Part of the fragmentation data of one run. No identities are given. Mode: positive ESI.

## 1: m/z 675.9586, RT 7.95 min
[81.0366   159; 87.0503   224; 99.0853   191; 103.0440   348; 108.0897   149; 115.0783   173; 117.0956   999; 118.0991   150; 131.0735   198; 137.1113   135; 157.1069   330; 157.1277   368; 175.1371   704; 186.1278   166; 233.1779   342; 255.1542   133; 313.2065   169; 347.1736   185; 389.2558   214; 405.2134   300; 447.2936   165; 463.2553   329; 521.2906   201; 579.3342   231; 637.3754   377; 649.4346   206; 649.9404   186; 672.4453   241]

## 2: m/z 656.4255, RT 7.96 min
[87.0505   11; 99.0841   13; 103.0426   11; 108.0917   8; 115.0795   9; 117.0949   51; 131.0755   9; 147.0688   13; 157.1089   12; 157.1267   17; 175.1367   50; 186.1272   9; 233.1776   22; 303.1440   9; 313.2011   10; 361.1856   12; 371.2400   11; 389.2565   14; 419.2267   24; 477.2678   23; 535.3167   16; 593.3535   24; 594.3506   10; 627.4239   12; 651.3889   16; 653.3900   8; 654.4110   8; 656.4236   999]

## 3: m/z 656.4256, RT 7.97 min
[87.0496   10; 99.0850   12; 103.0435   20; 115.0790   11; 117.0948   59; 131.0750   8; 147.0685   12; 157.1222   15; 175.1373   39; 186.1261   10; 233.1787   13; 255.1587   9; 313.2012   12; 331.2114   14; 361.1845   25; 371.2430   10; 389.2516   23; 419.2245   18; 447.2955   14; 477.2638   17; 535.3079   17; 593.3516   15; 627.4267   14; 627.9250   15; 628.4285   11; 651.3930   20; 652.4009   9; 656.4244   999]

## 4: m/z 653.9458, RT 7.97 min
[87.0489   241; 99.0848   314; 103.0429   469; 108.0898   354; 115.0791   239; 117.0958   995; 157.1087   423; 157.1242   416; 175.1366   999; 186.1263   189; 205.1090   240; 233.1772   449; 255.1617   210; 313.2008   371; 331.2122   208; 361.1859   571; 371.2430   194; 389.2537   410; 419.2255   369; 447.2968   355; 477.2658   279; 535.3050   276; 593.3487   293; 627.4236   403; 627.9175   197; 650.4405   234; 651.3940   522; 652.3985   202]

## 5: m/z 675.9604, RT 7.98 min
[99.0850   145; 103.0437   310; 108.0912   242; 115.0800   227; 117.0953   999; 133.0903   142; 157.1084   227; 157.1243   219; 163.1018   198; 175.1367   715; 186.1279   287; 233.1787   483; 291.2169   157; 313.2023   174; 331.2104   149; 347.1675   195; 389.2506   229; 405.2094   351; 463.2560   274; 505.3333   184; 521.2910   271; 579.3365   257; 637.3752   283; 638.3793   177; 649.4372   285; 671.9470   149; 672.4489   434; 672.9461   253]

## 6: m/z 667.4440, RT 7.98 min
[87.0483   267; 89.0660   184; 99.0845   397; 103.0433   784; 115.0798   437; 117.0956   999; 133.0898   188; 157.1268   227; 175.1357   627; 233.1750   293; 249.1379   170; 289.1233   152; 331.2109   159; 347.1719   302; 389.2550   147; 405.2137   553; 463.2536   531; 521.2958   409; 579.3317   531; 580.3492   210; 623.3984   139; 637.3807   480; 663.9103   230; 664.4071   834; 664.9122   780; 665.4290   343; 665.4951   565]

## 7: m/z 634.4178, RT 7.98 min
[87.0488   22; 99.0852   23; 103.0433   27; 108.0915   14; 117.0947   67; 131.0739   14; 157.1084   11; 157.1284   23; 175.1373   57; 233.1790   23; 255.1585   18; 291.2171   12; 313.2027   23; 317.1569   9; 331.2109   15; 375.2037   15; 389.2515   21; 433.2395   18; 491.2871   23; 549.3242   18; 598.4064   12; 598.9061   11; 605.4124   28; 605.9199   15; 607.3687   17; 631.4170   12; 631.4581   15; 634.4116   999]

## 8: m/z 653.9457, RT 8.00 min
[87.0499   140; 99.0852   238; 103.0424   531; 108.0904   225; 115.0801   195; 117.0958   999; 131.0739   146; 147.0696   192; 157.1086   209; 175.1367   588; 186.1274   167; 233.1768   347; 313.2035   226; 331.2158   214; 361.1824   192; 371.2411   163; 389.2524   211; 419.2266   407; 447.2929   194; 477.2631   290; 535.3085   365; 593.3499   234; 627.4231   227; 627.9191   269; 650.4345   354; 650.9413   171; 651.3926   350; 652.3960   239]

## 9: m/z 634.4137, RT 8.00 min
[81.0376   10; 87.0496   29; 99.0842   22; 103.0439   49; 108.0898   11; 115.0801   10; 117.0950   68; 157.1065   21; 157.1274   14; 175.1363   47; 186.1283   18; 233.1778   17; 255.1586   10; 313.2006   15; 331.2102   18; 375.2002   27; 429.2825   12; 433.2403   34; 447.2964   15; 487.3294   10; 491.2857   16; 549.3241   24; 605.4064   24; 606.4143   12; 607.3678   17; 608.3657   10; 631.4578   10; 634.4100   999]

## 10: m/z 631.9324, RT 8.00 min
[87.0490   317; 99.0844   249; 103.0446   514; 115.0798   163; 117.0953   999; 157.1066   307; 157.1258   331; 161.0843   171; 175.1362   734; 179.0996   134; 233.1797   281; 255.1559   127; 313.2018   186; 371.2455   145; 375.2020   318; 429.2867   130; 433.2407   409; 434.2458   230; 447.2951   126; 491.2847   329; 505.3321   129; 549.3234   305; 550.3310   178; 605.4080   231; 605.9062   180; 607.3677   253; 628.4199   210; 629.4368   220]

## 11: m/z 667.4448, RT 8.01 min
[97.0706   122; 103.0446   367; 115.0776   174; 117.0948   731; 131.0741   999; 133.0895   167; 157.1278   293; 163.0979   123; 175.1388   441; 189.1201   154; 233.1785   286; 255.1605   179; 339.2901   129; 405.2117   154; 447.2884   168; 449.2776   154; 463.2581   261; 464.2628   161; 521.3003   357; 634.4072   319; 634.9189   258; 637.3824   447; 663.9142   192; 664.4075   838; 664.4774   200; 664.9135   448; 665.4108   232; 665.4877   284]

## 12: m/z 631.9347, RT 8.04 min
[87.0499   402; 99.0840   248; 103.0416   525; 115.0794   368; 117.0946   999; 118.0966   280; 133.0901   343; 157.1262   445; 175.1364   639; 186.1308   207; 215.1537   193; 233.1808   550; 234.1838   220; 255.1595   212; 313.2024   243; 317.1617   243; 375.2023   462; 389.2553   375; 433.2402   277; 447.2943   254; 491.2898   360; 549.3234   269; 605.4075   499; 605.9070   218; 607.3720   224; 628.4252   813; 628.9278   519; 629.4324   334]

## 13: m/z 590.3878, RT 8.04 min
[89.0635   42; 99.0830   47; 117.0960   145; 131.0743   154; 175.1359   53; 371.2434   80; 389.2489   67; 447.2940   86; 461.2739   40; 471.3814   45; 527.3559   40; 533.0147   54; 554.3765   269; 554.8765   321; 555.3789   177; 561.3472   45; 563.3871   55; 569.3136   49; 587.3423   55; 587.3884   80; 588.3383   67; 588.3965   74; 590.3828   999]

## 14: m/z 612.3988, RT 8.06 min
[87.0504   12; 89.0648   13; 99.0840   16; 115.0805   12; 117.0599   13; 117.0956   59; 118.0997   14; 131.0729   25; 157.1262   25; 175.1349   61; 233.1767   22; 279.2387   14; 313.2027   15; 331.1717   23; 331.2155   17; 389.2132   27; 389.2550   21; 403.2321   12; 447.2586   27; 471.3856   24; 505.3245   15; 535.3411   13; 563.3582   14; 583.3981   51; 583.9032   32; 609.3439   12; 610.3465   19; 612.3978   999]

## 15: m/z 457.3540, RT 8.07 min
[81.0769   33; 95.0893   28; 121.1046   27; 149.0995   38; 165.0949   256; 457.3525   999]

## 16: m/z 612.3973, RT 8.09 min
[115.0813   13; 117.0592   23; 117.0946   61; 131.0729   18; 133.0912   10; 157.1222   10; 175.1388   18; 215.1498   10; 233.1802   23; 279.2340   25; 313.2043   24; 331.1670   13; 331.2146   16; 389.2213   32; 389.2505   24; 447.2623   16; 471.3819   21; 505.2974   17; 583.3915   56; 583.8939   38; 584.4028   11; 603.4053   11; 609.3417   21; 612.3976   999]

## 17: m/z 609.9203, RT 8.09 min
[87.0465   193; 115.0798   271; 117.0576   312; 117.0952   999; 175.1008   203; 175.1355   546; 184.0734   228; 233.1798   371; 255.1586   180; 279.2350   310; 313.1973   205; 331.1781   228; 331.2105   168; 371.2387   185; 389.2419   287; 447.2624   439; 505.2996   340; 563.3409   632; 583.3992   568; 583.8995   431; 584.4011   211; 606.3900   197; 606.9111   263; 607.4022   285; 608.3938   248]

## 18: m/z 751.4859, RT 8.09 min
[99.0833   32; 103.0440   21; 108.0903   14; 117.0951   120; 131.0749   26; 133.0902   13; 137.1108   14; 157.1091   45; 175.1370   106; 186.1268   24; 215.1480   26; 233.1777   47; 244.1666   14; 291.2190   15; 313.1996   23; 377.1767   17; 389.2513   36; 435.2213   16; 447.2906   31; 493.2656   24; 505.3295   16; 551.3052   21; 609.3477   38; 667.3896   36; 722.4786   23; 722.9764   17; 725.4328   31; 751.4835   999]

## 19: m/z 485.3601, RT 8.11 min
[186.0698   21; 321.2790   395; 322.2799   56; 323.2845   17; 482.2623   18; 482.3706   86; 483.3824   312; 485.3609   999]

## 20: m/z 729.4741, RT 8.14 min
[87.0487   26; 99.0852   19; 103.0432   21; 115.0796   17; 117.0954   86; 157.1051   24; 157.1262   18; 158.0806   20; 175.1371   61; 176.1399   15; 186.1291   29; 215.1500   14; 233.1776   45; 255.1605   15; 291.2179   17; 313.2007   21; 331.2122   18; 333.1517   20; 371.2441   16; 391.1963   18; 447.2931   22; 449.2335   23; 505.3361   18; 507.2785   26; 565.3228   31; 623.3611   22; 681.3992   31; 729.4709   999]

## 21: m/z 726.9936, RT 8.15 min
[87.0487   188; 99.0846   321; 103.0434   578; 108.0901   211; 115.0811   217; 117.0948   999; 133.0895   208; 157.1081   429; 157.1259   384; 175.1370   922; 186.1269   417; 207.1266   194; 233.1782   472; 291.2169   189; 331.2139   250; 333.1514   204; 389.2562   242; 391.1934   300; 447.2979   230; 449.2348   323; 507.2801   242; 565.3179   240; 623.3600   273; 681.4105   291; 700.4728   169; 723.4848   619; 723.9841   299; 724.4822   169]

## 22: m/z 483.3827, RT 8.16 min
[165.0979   19; 321.2800   48; 322.2820   14; 395.2911   12; 399.3221   29; 451.3623   11; 453.3727   17; 465.3690   11; 480.3200   33; 481.2641   44; 481.3651   226; 483.3821   999]

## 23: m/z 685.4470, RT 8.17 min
[87.0495   16; 99.0847   24; 103.0419   23; 115.0787   12; 117.0953   65; 147.0705   11; 157.1084   14; 157.1274   16; 175.1368   53; 186.1278   26; 205.1098   14; 233.1792   26; 255.1584   15; 313.2030   14; 331.2159   13; 361.1830   13; 371.2415   10; 389.2522   19; 419.2262   32; 447.2956   25; 477.2657   26; 505.3347   14; 535.3083   26; 536.3206   10; 593.3526   22; 651.3915   38; 656.4387   18; 685.4460   999]

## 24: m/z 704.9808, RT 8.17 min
[87.0492   176; 99.0853   198; 103.0433   377; 108.0905   293; 115.0804   143; 117.0954   999; 157.1093   190; 157.1248   282; 175.1370   613; 186.1276   200; 233.1785   298; 249.1389   118; 255.1601   137; 313.1997   159; 331.2125   119; 347.1706   200; 389.2545   292; 405.2128   220; 447.2940   136; 463.2550   242; 505.3307   186; 521.2903   206; 579.3363   284; 637.3770   404; 678.4538   132; 695.4211   308; 696.4277   172; 701.4751   433]

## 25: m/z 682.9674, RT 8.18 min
[87.0485   190; 99.0864   227; 103.0435   361; 108.0906   137; 115.0800   172; 117.0959   999; 147.0698   216; 157.1067   225; 157.1262   299; 175.1365   653; 186.1279   296; 205.1112   211; 233.1788   333; 255.1594   155; 313.1994   124; 331.2090   154; 361.1868   235; 371.2446   120; 389.2526   214; 419.2247   248; 447.2928   148; 477.2683   352; 535.3166   243; 593.3546   244; 651.3912   219; 652.3931   128; 656.4468   149; 679.4657   346]

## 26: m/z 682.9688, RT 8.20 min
[99.0853   362; 103.0438   330; 108.0899   241; 115.0789   281; 117.0959   999; 147.0696   236; 157.1082   420; 157.1237   359; 175.1369   872; 176.1392   210; 186.1285   243; 233.1765   404; 255.1638   189; 291.2203   186; 313.2014   225; 331.2086   194; 361.1818   335; 389.2535   410; 419.2250   351; 447.3037   315; 477.2650   339; 535.3092   352; 593.3555   314; 651.3920   506; 656.4477   265; 679.4598   438; 679.9620   236; 680.4653   240]

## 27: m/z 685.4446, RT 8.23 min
[99.0862   20; 103.0422   28; 108.0904   15; 115.0795   35; 117.0949   77; 131.0730   31; 133.0936   19; 157.1066   24; 175.1388   60; 177.1190   14; 186.1284   16; 233.1738   16; 303.1440   15; 313.2014   16; 331.2099   18; 361.1851   20; 371.2434   21; 389.2513   23; 401.3425   19; 419.2274   36; 447.2878   18; 477.2647   19; 535.3085   30; 593.3524   23; 625.7356   13; 651.3903   23; 656.4393   14; 685.4434   999]

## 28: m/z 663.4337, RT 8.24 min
[81.0364   21; 87.0495   16; 99.0864   16; 103.0439   19; 115.0798   23; 117.0957   81; 131.0756   28; 157.1067   15; 157.1277   32; 161.0875   18; 175.1364   41; 186.1298   16; 233.1786   32; 313.2038   16; 331.2092   17; 375.1960   22; 389.2533   37; 433.2441   39; 447.2942   24; 491.2777   32; 492.2828   15; 505.3378   20; 549.3287   38; 607.3654   24; 634.4283   25; 660.4280   34; 661.4662   34; 663.4310   999]

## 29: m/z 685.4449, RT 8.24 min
[99.0846   32; 103.0446   36; 115.0797   31; 117.0951   149; 131.0726   27; 157.1084   29; 175.1355   97; 176.1420   21; 233.1770   51; 255.1616   22; 313.2016   46; 361.1809   25; 371.2477   18; 389.2533   33; 401.3387   19; 419.2271   31; 447.2921   27; 477.2710   25; 491.2925   16; 505.3340   31; 535.3035   40; 563.3843   16; 593.3461   50; 621.4116   18; 625.7484   20; 651.3951   20; 652.3933   28; 685.4442   999]

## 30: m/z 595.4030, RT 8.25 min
[89.0661   322; 117.0963   999; 131.0762   286; 133.0927   322; 157.1293   308; 175.1408   550; 313.2026   333; 371.2405   315; 389.2570   608; 447.2963   565; 505.3351   395; 525.2826   485; 535.8214   293; 563.3698   293; 564.8542   387; 583.3352   319; 592.4288   297; 593.3428   456; 593.3873   380]

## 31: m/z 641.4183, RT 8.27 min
[87.0493   19; 99.0847   11; 117.0588   27; 117.0945   41; 157.1248   25; 175.1003   12; 175.1331   38; 186.1268   9; 233.1450   10; 233.1787   17; 255.1615   19; 313.2025   23; 331.1988   17; 371.2399   11; 389.2161   34; 447.2810   22; 505.2922   28; 542.2491   11; 563.3360   16; 581.7091   18; 582.0544   10; 612.4139   35; 612.9176   35; 621.3870   14; 622.3886   11; 637.4036   10; 639.3900   12; 641.4171   999]

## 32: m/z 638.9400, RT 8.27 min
[87.0492   194; 99.0843   350; 115.0802   197; 117.0582   457; 117.0946   999; 157.1270   410; 175.1378   679; 186.1236   259; 233.1775   408; 313.1981   319; 331.2139   199; 389.2097   241; 389.2501   190; 447.2585   402; 505.3121   169; 542.2482   200; 563.3469   242; 581.3963   163; 612.4100   522; 612.9200   308; 621.3721   252; 635.3635   223; 635.4178   382; 635.7324   444; 635.9356   267; 636.0730   161; 636.3975   250; 637.3795   192]

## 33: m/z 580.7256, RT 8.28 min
[89.0634   377; 99.0845   557; 115.0805   275; 117.0939   853; 157.1062   343; 175.1368   999; 232.1312   292; 233.1775   503; 255.1604   469; 313.1992   673; 331.2138   652; 389.2505   961; 390.2514   367; 397.7362   364; 445.2771   299; 447.2909   669; 455.2794   452; 462.2577   285; 481.2704   384; 484.2962   496; 505.3352   625; 539.3010   619; 563.3892   292; 571.3654   387; 578.3415   285]

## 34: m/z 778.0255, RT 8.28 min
[99.0839   322; 103.0440   201; 108.0908   196; 115.0799   262; 117.0954   999; 131.0749   175; 157.1073   371; 157.1246   293; 175.1367   968; 180.0921   176; 186.1252   229; 215.1479   284; 233.1781   614; 297.1571   153; 313.2020   274; 377.1802   189; 389.2505   269; 435.2196   210; 447.2960   296; 493.2628   237; 551.3105   260; 609.3497   220; 667.3896   304; 725.4293   217; 726.4293   210; 774.0112   227; 774.5203   260; 775.0163   205]

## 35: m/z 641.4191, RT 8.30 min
[99.0843   17; 115.0793   18; 117.0568   21; 117.0953   64; 131.0734   19; 133.0910   13; 157.1061   14; 175.0964   17; 175.1375   45; 210.1218   18; 233.1746   20; 313.1976   19; 371.2223   13; 389.2179   26; 389.2474   20; 419.2561   14; 447.2587   36; 447.2884   36; 505.3007   39; 563.3491   20; 582.2455   15; 612.4153   41; 612.9139   21; 613.4222   14; 621.3811   34; 622.3860   26; 623.3897   13; 641.4187   999]

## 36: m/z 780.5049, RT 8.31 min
[87.0490   17; 99.0848   20; 103.0433   27; 117.0945   116; 157.1089   27; 157.1243   25; 175.1362   68; 180.0918   25; 186.1277   43; 215.1503   20; 233.1791   40; 244.1678   17; 313.1999   29; 319.1396   21; 331.2106   20; 377.1820   22; 389.2538   38; 429.2887   17; 435.2225   28; 447.2937   27; 493.2605   15; 505.3364   20; 551.3039   23; 609.3459   32; 667.3885   36; 725.4277   32; 726.4352   19; 780.5048   999]

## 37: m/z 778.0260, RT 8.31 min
[87.0494   201; 99.0842   317; 103.0428   207; 115.0803   222; 117.0948   805; 131.0741   188; 137.1105   142; 157.1087   249; 157.1247   301; 175.1368   734; 180.0915   308; 186.1280   347; 215.1501   141; 233.1789   289; 313.1949   176; 319.1387   133; 377.1843   172; 389.2533   221; 435.2229   133; 447.2933   250; 493.2643   296; 551.3040   221; 609.3478   304; 667.3853   235; 725.4304   257; 774.0180   428; 774.5195   999; 775.0264   307]

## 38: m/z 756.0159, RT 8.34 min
[87.0492   259; 99.0855   270; 103.0440   270; 108.0905   175; 115.0799   274; 117.0953   902; 157.1069   241; 157.1234   300; 158.0788   174; 175.1365   999; 186.1276   274; 233.1778   556; 235.1174   174; 313.2016   319; 331.2107   174; 389.2519   279; 391.1929   348; 447.2945   307; 449.2328   189; 505.3356   209; 507.2800   239; 565.3254   265; 623.3620   336; 681.4052   276; 739.4472   336; 752.0026   231; 752.5094   544; 753.0093   354]

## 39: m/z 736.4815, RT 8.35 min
[87.0481   17; 99.0854   22; 103.0447   24; 108.0905   12; 115.0800   15; 117.0952   92; 131.0734   11; 157.1077   34; 175.1375   60; 186.1259   31; 215.1501   12; 233.1767   33; 255.1605   14; 313.2032   20; 331.2130   20; 347.1723   22; 389.2516   33; 405.2095   32; 447.2985   29; 463.2549   22; 505.3405   13; 521.2921   21; 579.3357   25; 637.3763   31; 695.4197   24; 696.4293   17; 707.4790   12; 736.4794   999]

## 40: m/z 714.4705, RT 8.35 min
[87.0490   15; 99.0856   19; 103.0431   24; 108.0908   14; 117.0954   61; 147.0685   18; 157.1069   19; 157.1264   22; 175.1362   64; 186.1284   41; 205.1090   18; 233.1775   38; 313.2008   21; 331.2108   11; 361.1819   21; 371.2449   13; 389.2539   29; 419.2320   23; 447.2929   22; 477.2682   30; 505.3334   14; 535.3109   25; 593.3526   25; 594.3550   12; 651.3932   33; 709.4360   47; 710.4368   12; 714.4666   999]

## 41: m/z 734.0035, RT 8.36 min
[81.0358   129; 87.0492   154; 99.0846   296; 103.0434   313; 115.0796   263; 117.0951   999; 133.0902   136; 157.1069   289; 157.1263   295; 175.1363   743; 186.1264   315; 215.1493   176; 233.1790   376; 249.1372   117; 291.2211   173; 313.2022   198; 331.2116   144; 389.2527   171; 405.2093   204; 447.2955   269; 463.2518   163; 505.3308   120; 521.2962   265; 579.3384   183; 637.3823   279; 695.4205   224; 730.4897   282; 730.9941   304]

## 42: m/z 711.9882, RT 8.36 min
[87.0495   401; 99.0830   225; 103.0436   314; 108.0903   194; 115.0792   409; 117.0955   942; 157.1078   313; 157.1266   486; 175.1365   999; 186.1293   255; 205.1096   283; 215.1478   191; 233.1776   726; 313.1991   230; 331.2101   197; 361.1869   288; 389.2522   402; 419.2264   327; 447.2954   334; 477.2674   389; 505.3331   292; 535.3139   420; 593.3528   399; 651.3956   436; 652.4001   218; 708.4778   264; 709.4388   460; 710.4422   260]

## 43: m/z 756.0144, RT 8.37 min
[99.0861   209; 103.0435   78; 108.0908   76; 115.0781   87; 117.0951   483; 131.0730   74; 157.1061   98; 157.1269   175; 158.0795   82; 175.1373   368; 186.1289   128; 207.1291   64; 233.1790   190; 313.2013   100; 333.1470   85; 389.2516   111; 391.1927   64; 447.2955   87; 449.2386   100; 507.2775   87; 623.3588   99; 681.3972   129; 739.4476   117; 752.0021   270; 752.5055   999; 752.8058   64; 753.0062   391; 753.5064   190]

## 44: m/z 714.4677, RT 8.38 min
[99.0848   23; 103.0433   28; 108.0902   18; 115.0801   18; 117.0952   61; 131.0753   16; 157.1094   27; 157.1242   24; 172.0947   13; 175.1371   52; 186.1275   28; 233.1774   35; 313.1989   14; 331.2108   17; 361.1869   16; 389.2534   40; 419.2284   36; 447.2938   32; 477.2662   21; 535.3104   24; 593.3486   27; 594.3481   15; 651.3943   36; 685.4668   16; 685.9681   20; 709.4326   31; 710.4382   13; 714.4657   999]

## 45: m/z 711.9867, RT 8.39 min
[103.0444   393; 115.0808   273; 117.0949   999; 147.0688   230; 157.1065   234; 157.1266   302; 175.1359   655; 176.1376   166; 186.1269   195; 233.1780   521; 313.1959   152; 331.2179   145; 361.1825   221; 389.2540   301; 419.2271   311; 447.2928   414; 477.2675   374; 535.3076   394; 563.3731   206; 593.3541   232; 651.3896   298; 685.4642   171; 708.4775   528; 708.7939   253; 709.1284   313; 709.4567   593; 709.7935   165; 710.4372   207]

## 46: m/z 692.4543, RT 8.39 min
[87.0499   24; 103.0429   45; 108.0901   14; 117.0961   93; 131.0750   14; 157.1092   24; 175.1353   57; 179.1034   12; 186.1274   28; 215.1462   13; 233.1782   22; 291.2195   17; 313.1990   13; 331.2103   14; 375.2018   13; 389.2552   24; 433.2453   38; 447.2941   23; 491.2809   36; 505.3345   21; 549.3225   22; 607.3641   38; 608.3740   13; 663.4576   12; 663.9480   14; 665.4089   38; 689.4453   17; 692.4522   999]

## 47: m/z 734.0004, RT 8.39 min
[87.0488   72; 99.0851   75; 103.0432   121; 108.0911   89; 115.0801   145; 117.0951   510; 131.0715   80; 157.1060   111; 157.1270   115; 163.1003   94; 175.1360   315; 233.1786   163; 291.2194   109; 306.2786   102; 313.2011   88; 331.2120   112; 347.1697   188; 389.2469   77; 447.2913   143; 463.2565   110; 521.2942   109; 579.3307   121; 637.3885   105; 695.4248   141; 729.9897   197; 730.4915   999; 730.9958   486; 731.4904   124]

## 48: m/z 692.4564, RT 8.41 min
[99.0859   23; 103.0432   32; 115.0797   25; 117.0957   71; 157.1248   52; 175.1369   54; 233.1784   37; 255.1579   16; 313.2028   27; 375.2039   23; 389.2541   36; 390.2538   13; 429.2788   14; 433.2419   34; 447.2912   22; 491.2816   35; 505.3322   23; 506.3422   13; 549.3243   23; 607.3720   26; 621.4136   15; 630.4125   15; 663.4542   22; 663.9504   15; 665.4132   27; 689.4466   17; 690.4750   13; 692.4542   999]

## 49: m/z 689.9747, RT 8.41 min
[81.0368   196; 87.0491   227; 99.0853   237; 103.0430   462; 115.0789   377; 117.0957   999; 118.0978   234; 133.0891   175; 157.1274   395; 161.0847   213; 175.1362   601; 177.1168   171; 186.1273   284; 233.1775   463; 313.2048   190; 331.2099   260; 375.2021   362; 389.2525   180; 390.2569   185; 433.2438   351; 491.2845   373; 505.3333   298; 549.3271   263; 607.3627   330; 663.4333   205; 665.4094   311; 686.4483   328; 687.4546   183]

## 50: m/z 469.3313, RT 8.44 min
[187.0402   999; 188.0436   156; 205.0536   97; 467.3168   57; 469.3321   148]

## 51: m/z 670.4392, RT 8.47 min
[87.0475   14; 117.0956   78; 133.0900   13; 157.1059   13; 157.1255   15; 175.1016   18; 175.1358   54; 186.1268   29; 215.1498   16; 233.1788   31; 255.1631   14; 291.2170   15; 313.2005   15; 331.1783   18; 331.2151   18; 389.2187   37; 389.2537   53; 390.2183   14; 447.2567   32; 447.2927   26; 505.3015   30; 563.3400   28; 621.3801   26; 622.3837   21; 641.4462   23; 641.9393   14; 642.4387   14; 670.4389   999]

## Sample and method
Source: Mus musculus
Mass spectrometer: impact
Study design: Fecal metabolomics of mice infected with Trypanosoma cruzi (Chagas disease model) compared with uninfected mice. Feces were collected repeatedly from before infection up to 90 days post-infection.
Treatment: Trypanosoma cruzi infection (CL+Luc)
Infection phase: post
Extract: 50% methanol
Health: Chagas disease (infected)
Method: LC-MS C18 positive ESI, maXis Impact
Material: feces
Latitude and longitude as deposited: 32.84 N, 117.26 W
Time: day 14 post-infection
Keywords: Chagas, fecal, Trypanosoma cruzi
Repository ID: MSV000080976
